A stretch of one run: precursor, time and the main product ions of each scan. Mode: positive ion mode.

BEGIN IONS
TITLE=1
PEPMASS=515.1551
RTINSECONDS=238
81.0346 64
99.0446 58
109.0290 999
110.0327 69
127.0392 173
137.0598 60
151.0384 92
194.0549 69
243.0504 148
258.0890 98
272.1053 545
273.1117 165
293.0770 74
325.1091 70
END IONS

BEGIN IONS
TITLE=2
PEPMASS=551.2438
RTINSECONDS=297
219.0181 299
237.0279 496
253.1961 738
261.0284 181
271.2055 191
279.0392 772
326.1368 999
368.1664 346
368.6699 164
388.1799 240
397.1871 673
397.6907 373
413.3050 175
551.2417 237
END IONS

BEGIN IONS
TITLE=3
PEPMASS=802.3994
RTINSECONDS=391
140.0696 72
152.0712 257
188.0926 102
220.0355 70
337.2737 910
338.2776 207
478.2923 65
538.2922 174
556.3040 999
557.3063 351
586.3133 175
604.3267 185
766.3791 67
802.3987 83
END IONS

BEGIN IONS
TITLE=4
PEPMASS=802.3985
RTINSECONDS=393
140.0710 108
152.0697 107
220.0397 76
294.0718 71
337.2734 815
338.2767 234
538.2969 178
539.2994 62
556.3045 999
557.3103 268
586.3161 164
587.3177 60
604.3235 72
766.3757 47
END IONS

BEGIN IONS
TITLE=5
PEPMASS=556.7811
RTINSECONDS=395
496.7507 60
497.2462 65
503.7595 47
510.7833 46
511.2839 46
524.7823 999
525.2827 759
525.7850 184
556.7811 169
END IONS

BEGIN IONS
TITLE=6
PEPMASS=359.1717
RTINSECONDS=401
131.0014 260
147.0302 200
149.0116 402
156.0365 999
158.9947 136
167.0235 214
177.0064 273
191.0227 145
237.0614 211
278.1441 301
293.0530 226
311.0647 275
337.2043 236
359.1715 211
END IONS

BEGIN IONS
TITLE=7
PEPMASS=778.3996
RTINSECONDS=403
140.0717 81
152.0703 168
188.0912 64
220.0353 64
313.2741 922
314.2757 168
454.2947 67
514.2916 236
515.2977 67
532.3039 999
533.3074 319
562.3143 133
580.3276 80
742.3724 79
END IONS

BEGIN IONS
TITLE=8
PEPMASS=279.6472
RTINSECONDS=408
86.0993 234
104.1049 246
124.9995 663
128.9866 164
131.0035 145
136.9315 201
162.9459 139
181.0262 292
184.0744 999
185.0761 183
190.9641 157
198.9679 212
216.9760 314
240.1009 480
END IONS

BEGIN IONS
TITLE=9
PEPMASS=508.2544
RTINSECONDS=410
391.6802 41
412.7130 41
420.7417 42
433.7242 41
448.2246 74
448.7266 58
462.2556 52
476.2557 999
476.7577 566
477.2576 190
477.7558 51
508.2574 76
END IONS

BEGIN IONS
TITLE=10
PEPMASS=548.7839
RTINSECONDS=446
104.1060 29
184.0733 158
355.1703 18
412.7245 54
413.2187 28
421.7016 21
428.7079 20
475.2146 42
478.2436 75
478.7503 20
534.7844 68
535.2965 49
536.2883 18
548.7842 999
END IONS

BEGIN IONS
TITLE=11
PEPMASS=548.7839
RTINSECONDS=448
356.1815 25
412.7240 47
413.2293 22
421.7018 49
422.2015 18
461.2551 29
469.2694 17
478.2451 66
478.7467 56
485.2501 17
534.7865 110
535.2885 52
535.7873 32
548.7838 999
END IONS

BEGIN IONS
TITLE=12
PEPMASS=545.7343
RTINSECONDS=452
130.0659 59
200.1662 231
467.2076 63
467.7123 83
485.2651 49
531.7386 107
532.2397 70
542.4952 329
543.4911 167
545.7317 999
END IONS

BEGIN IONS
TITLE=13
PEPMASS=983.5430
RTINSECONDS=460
500.2573 70
500.7588 43
501.2600 20
980.5339 11
981.0386 18
981.5391 10
982.0336 6
983.5435 999
END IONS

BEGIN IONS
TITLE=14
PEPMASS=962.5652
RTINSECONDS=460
211.1452 298
358.2142 999
471.2986 678
505.2849 310
602.3387 606
604.3526 314
715.4241 624
716.4253 267
717.4330 270
814.4918 641
815.4951 291
848.4780 303
862.4924 290
962.5650 604
END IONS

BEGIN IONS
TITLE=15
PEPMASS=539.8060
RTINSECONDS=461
363.1933 17
412.7246 51
413.2264 22
419.7328 37
452.2737 17
469.2655 41
469.7694 27
476.2774 21
517.2980 16
525.8073 73
526.3112 50
526.8141 29
530.7997 16
539.8062 999
END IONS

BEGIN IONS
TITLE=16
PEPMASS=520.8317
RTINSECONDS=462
86.0982 49
104.1072 208
120.0821 48
125.0006 60
184.0741 999
341.3072 44
342.1821 48
489.2525 55
506.3626 71
END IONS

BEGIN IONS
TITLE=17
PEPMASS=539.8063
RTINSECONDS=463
170.1546 67
370.1847 21
395.7310 32
412.7225 80
419.7366 43
420.2364 27
469.2653 47
469.7661 53
476.2760 23
476.7755 32
525.8056 77
526.3098 59
526.8156 32
539.8063 999
END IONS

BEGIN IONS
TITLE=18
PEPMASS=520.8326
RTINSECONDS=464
104.1079 252
125.0002 53
184.0735 999
185.0767 43
341.3068 59
506.3592 59
END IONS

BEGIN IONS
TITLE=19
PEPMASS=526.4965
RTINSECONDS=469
104.1076 55
127.1136 37
184.0733 282
184.1703 909
185.1745 121
326.3063 78
509.4824 69
524.3718 39
526.4944 999
END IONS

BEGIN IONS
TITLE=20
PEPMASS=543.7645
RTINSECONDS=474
120.0808 25
130.0655 119
270.3151 25
340.3235 27
364.6770 30
396.2011 28
407.7042 51
464.2479 31
473.2176 35
473.7304 33
479.2448 26
529.7653 67
530.2637 122
543.7638 999
END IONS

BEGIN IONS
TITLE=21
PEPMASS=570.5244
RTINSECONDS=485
156.1377 21
200.1649 435
201.1727 40
354.3334 40
570.5215 999
END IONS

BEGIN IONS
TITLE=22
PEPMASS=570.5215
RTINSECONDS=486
200.1659 518
201.1691 102
354.3338 52
570.5221 999
END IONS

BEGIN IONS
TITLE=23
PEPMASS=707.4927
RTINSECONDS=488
147.0815 22
184.0712 37
291.2357 32
707.4949 999
END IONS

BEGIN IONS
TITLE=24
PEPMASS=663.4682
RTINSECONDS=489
184.0752 40
622.0410 64
663.4680 999
END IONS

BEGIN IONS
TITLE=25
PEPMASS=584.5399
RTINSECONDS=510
89.0586 42
133.0866 62
177.1179 39
186.1496 335
371.2258 51
382.3691 36
582.5460 32
584.5394 999
END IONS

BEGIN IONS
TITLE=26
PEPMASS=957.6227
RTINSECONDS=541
243.2116 73
261.2224 234
263.2386 48
335.2610 647
336.2637 146
337.2757 999
338.2797 221
339.2888 66
353.2710 52
597.4912 241
598.4957 103
615.5032 726
616.5059 318
617.5086 68
END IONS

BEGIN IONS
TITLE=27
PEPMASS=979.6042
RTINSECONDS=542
335.2630 12
337.2756 49
338.2771 22
339.2904 36
353.2704 22
355.2868 34
373.2966 12
617.5159 39
618.5240 13
635.5261 20
636.5351 12
683.3724 25
699.3612 15
979.6041 999
END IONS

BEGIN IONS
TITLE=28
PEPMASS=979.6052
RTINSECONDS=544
279.2338 62
335.2566 24
337.2743 55
339.2915 86
340.2953 22
353.2705 84
355.2877 31
371.2771 32
617.5148 55
618.5275 21
635.5341 42
699.3680 29
975.6178 36
979.6039 999
END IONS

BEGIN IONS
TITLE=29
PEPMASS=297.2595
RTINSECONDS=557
116.1079 76
238.2604 46
256.2642 999
257.2683 205
END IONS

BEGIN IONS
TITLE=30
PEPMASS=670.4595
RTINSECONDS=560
575.5079 64
667.4074 92
668.4121 49
670.4615 999
END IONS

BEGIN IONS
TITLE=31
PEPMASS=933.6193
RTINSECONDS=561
243.2129 89
261.2236 411
262.2270 99
313.2762 999
314.2795 199
335.2609 886
336.2630 189
353.2697 56
573.4928 318
574.4951 123
591.5027 303
592.5076 127
END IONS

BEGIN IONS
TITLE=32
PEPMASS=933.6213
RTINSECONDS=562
239.2387 59
243.2121 80
261.2228 448
262.2257 97
313.2761 999
314.2795 211
335.2605 860
336.2638 186
337.2693 40
353.2729 59
573.4921 274
574.4952 129
591.5012 258
592.5046 117
END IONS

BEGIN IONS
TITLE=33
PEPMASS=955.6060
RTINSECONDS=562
277.2177 112
278.2198 22
313.2767 93
314.2795 24
337.2771 116
351.2547 67
355.2870 47
373.3000 18
593.5114 29
613.4897 134
614.4920 59
659.3652 24
699.3615 26
955.6033 999
END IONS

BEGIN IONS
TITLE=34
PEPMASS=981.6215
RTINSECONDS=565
299.2609 23
337.2755 26
339.2925 152
340.2953 25
355.2839 94
373.2975 33
619.5368 72
620.5422 24
637.5450 39
685.3817 20
977.5920 39
978.5953 51
979.5888 36
981.6194 999
END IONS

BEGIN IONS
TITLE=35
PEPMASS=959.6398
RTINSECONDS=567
243.2130 86
261.2227 364
335.2601 782
336.2661 153
337.2756 112
339.2924 999
340.2961 232
599.5074 283
600.5125 146
617.5182 390
618.5229 177
955.6063 540
956.6057 698
957.6107 244
END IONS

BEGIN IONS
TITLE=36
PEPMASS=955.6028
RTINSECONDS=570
261.2241 89
263.2396 32
279.2320 74
335.2531 39
337.2744 608
338.2788 78
353.2719 238
354.2709 44
615.5098 197
616.5037 112
777.5619 38
953.4711 127
953.5908 35
955.6064 999
END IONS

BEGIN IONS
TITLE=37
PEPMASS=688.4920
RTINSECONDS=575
117.0927 493
175.1375 357
233.1773 298
313.2020 265
353.2260 284
389.2566 407
505.3461 457
563.3793 413
621.4254 265
685.4653 999
686.4695 880
688.4872 321
END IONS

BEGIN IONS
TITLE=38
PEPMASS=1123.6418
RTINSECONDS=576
261.2260 46
335.2618 37
353.2694 85
617.5250 38
979.6028 30
980.5958 30
1123.6488 999
END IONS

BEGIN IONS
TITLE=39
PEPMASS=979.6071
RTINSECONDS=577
261.2224 11
262.2266 7
279.2354 5
341.3063 12
353.2743 19
354.2755 8
537.3071 6
619.5419 5
699.3598 25
700.3650 9
817.5493 7
979.6052 999
END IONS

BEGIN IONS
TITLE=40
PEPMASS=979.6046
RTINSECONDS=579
248.1504 5
261.2245 28
262.2286 13
335.2605 8
336.2567 6
339.2866 5
353.2726 14
354.2745 9
571.2513 6
699.3601 27
700.3743 7
817.5439 6
976.5820 5
979.6058 999
END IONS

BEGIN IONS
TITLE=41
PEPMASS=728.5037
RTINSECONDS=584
184.0751 115
505.3443 34
728.5040 999
END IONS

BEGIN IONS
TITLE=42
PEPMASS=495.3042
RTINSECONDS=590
184.0757 8
493.2323 7
493.3036 5
495.3046 999
END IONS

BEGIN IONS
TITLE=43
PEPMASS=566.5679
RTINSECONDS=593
184.1712 584
185.1746 62
255.2464 25
282.2820 99
310.3123 52
366.3795 75
440.4611 36
549.5458 24
564.5515 24
566.5672 999
END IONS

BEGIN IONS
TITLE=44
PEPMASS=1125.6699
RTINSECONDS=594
163.0612 10
337.2767 32
338.2769 17
431.1939 12
440.1840 22
571.3226 6
571.8094 7
599.5071 8
617.5101 7
618.5223 9
619.5265 10
845.4200 21
846.4234 12
1125.6641 999
END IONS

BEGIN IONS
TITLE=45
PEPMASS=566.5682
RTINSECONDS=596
127.1126 23
184.1712 557
185.1752 126
255.2455 26
282.2827 74
310.3149 77
366.3762 79
367.3801 33
440.4622 38
548.5614 31
549.5380 26
566.5673 999
END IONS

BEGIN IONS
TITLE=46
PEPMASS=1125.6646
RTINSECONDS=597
335.2672 18
337.2739 19
440.1829 11
522.3810 13
600.5116 15
845.4134 14
961.5886 27
982.6262 12
1125.6656 999
END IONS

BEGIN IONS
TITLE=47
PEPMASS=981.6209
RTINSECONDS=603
354.2763 13
699.3627 38
700.3719 13
979.5264 35
981.6239 999
END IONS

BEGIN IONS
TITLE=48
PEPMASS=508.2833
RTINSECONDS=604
505.3246 999
END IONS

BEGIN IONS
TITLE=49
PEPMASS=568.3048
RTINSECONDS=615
184.1724 583
188.9717 127
228.0394 125
236.9897 112
279.0044 212
282.2797 146
310.3136 152
313.2765 197
337.2781 219
359.1551 169
359.6587 101
381.0435 125
440.1849 155
566.5673 999
END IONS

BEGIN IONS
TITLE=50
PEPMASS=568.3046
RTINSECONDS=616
176.9677 109
184.1718 700
185.1740 138
228.0414 110
236.9939 199
279.0050 213
282.2848 113
310.3156 160
313.2792 140
337.2765 137
347.1581 135
359.1585 121
381.0350 182
566.5690 999
END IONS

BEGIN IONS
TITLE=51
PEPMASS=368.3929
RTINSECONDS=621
172.1716 52
200.2035 44
256.2675 153
368.3937 999
END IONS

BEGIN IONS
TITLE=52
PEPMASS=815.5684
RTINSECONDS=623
184.0742 53
280.2675 25
298.2802 16
389.2552 15
447.2913 21
505.3433 18
535.2910 14
632.5706 65
633.5717 25
650.5865 29
679.4647 17
737.5053 14
813.5205 55
815.5673 999
END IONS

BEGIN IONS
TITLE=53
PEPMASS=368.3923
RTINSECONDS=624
88.0783 44
144.1385 331
368.3938 999
END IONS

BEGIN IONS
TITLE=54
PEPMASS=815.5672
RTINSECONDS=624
184.0755 67
280.2703 19
331.2132 15
339.2963 14
447.3000 24
621.4241 17
632.5519 14
813.5304 37
815.5676 999
END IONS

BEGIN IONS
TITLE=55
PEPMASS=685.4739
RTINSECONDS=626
547.4784 43
683.4512 29
685.4727 999
END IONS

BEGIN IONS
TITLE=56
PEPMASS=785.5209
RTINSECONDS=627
87.0463 18
184.0745 185
313.2720 19
337.2731 21
339.2940 15
455.2222 20
591.3749 18
649.4192 16
655.5060 19
656.5045 17
762.5192 28
763.5169 23
783.5115 15
785.5194 999
END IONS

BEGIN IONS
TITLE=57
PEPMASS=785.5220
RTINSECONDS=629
184.0748 145
185.0807 13
313.2732 20
337.2807 15
359.2049 11
417.2517 13
475.2919 13
476.2942 11
649.4213 11
655.5163 17
762.5062 39
763.0264 25
763.5311 11
785.5214 999
END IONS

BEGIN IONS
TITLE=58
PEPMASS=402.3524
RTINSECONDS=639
109.0654 48
121.0652 52
136.0532 317
137.0605 999
138.0677 455
149.0606 50
149.0972 48
150.0687 164
163.0759 95
177.0920 800
178.0968 119
191.1086 60
402.3521 624
END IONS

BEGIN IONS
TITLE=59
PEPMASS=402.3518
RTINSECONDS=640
136.0529 334
137.0610 999
138.0671 406
149.0620 50
149.0956 42
150.0690 163
151.0733 55
163.0767 114
177.0919 685
178.0956 101
191.1074 76
402.3518 369
END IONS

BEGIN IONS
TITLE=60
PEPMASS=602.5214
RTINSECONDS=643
109.1035 50
196.1344 81
214.1436 82
263.2364 50
279.2341 49
304.2636 113
306.2813 42
322.2763 999
323.2794 262
324.2848 61
340.2868 315
341.2943 92
602.5280 168
END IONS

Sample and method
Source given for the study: food metagenome
Acquired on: maXis
Extract: ethanol-water
Material: food
Method: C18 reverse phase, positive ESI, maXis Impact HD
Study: GFOP - Food - Plate1-26;28
